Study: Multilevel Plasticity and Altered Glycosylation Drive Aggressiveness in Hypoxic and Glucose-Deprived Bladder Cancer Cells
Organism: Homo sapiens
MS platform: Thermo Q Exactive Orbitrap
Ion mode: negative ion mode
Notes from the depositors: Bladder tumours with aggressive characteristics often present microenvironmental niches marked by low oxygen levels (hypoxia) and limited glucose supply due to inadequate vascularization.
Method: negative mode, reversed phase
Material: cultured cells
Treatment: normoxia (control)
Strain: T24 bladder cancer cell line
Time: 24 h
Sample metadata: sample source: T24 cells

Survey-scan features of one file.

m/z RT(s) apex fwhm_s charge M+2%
233.9312 1 1.0e5 39 - -
196.9844 2 9.5e4 2 - -
321.9055 2 1.2e5 36 - -
445.8134 3 7.2e4 19 - -
295.8443 3 6.5e4 35 - -
295.9063 4 3.1e5 36 - -
210.9623 4 2.3e5 35 - -
278.9436 4 6.4e4 18 - -
297.9319 4 5.9e4 31 - -
333.8962 4 5.1e4 5 - -
342.8160 5 6.4e4 34 - -
248.9135 5 5.8e4 7 - -
252.9466 6 4.6e5 36 - -
106.9921 6 3.7e5 36 - -
262.8594 6 1.5e5 39 - -
308.8747 6 1.4e5 39 - -
178.9841 6 1.3e5 34 - -
372.9025 6 8.2e4 36 - -
376.8141 6 5.4e4 9 - -
244.8852 6 5.0e4 7 - -
180.9187 8 6.4e5 40 - -
210.9499 8 3.4e5 42 - -
212.8848 8 3.4e5 39 - -
311.8342 8 2.0e5 39 - -
246.9659 8 1.5e5 35 - -
341.8668 8 1.2e5 40 - -
302.8708 8 9.9e4 35 - -
187.9418 8 9.0e4 31 - -
308.8994 8 7.1e4 30 - -
174.9638 8 7.1e4 16 - -
469.7989 8 5.7e4 33 - -
87.9243 9 3.2e5 41 - -
230.9567 9 2.8e5 39 - -
239.9159 9 2.5e5 36 - -
179.9026 9 1.7e5 39 - -
229.9595 9 1.6e5 36 - -
267.9218 9 1.0e5 35 - -
161.8494 9 1.0e5 36 - -
456.7556 9 6.6e4 35 - -
168.9314 9 5.7e4 11 - -
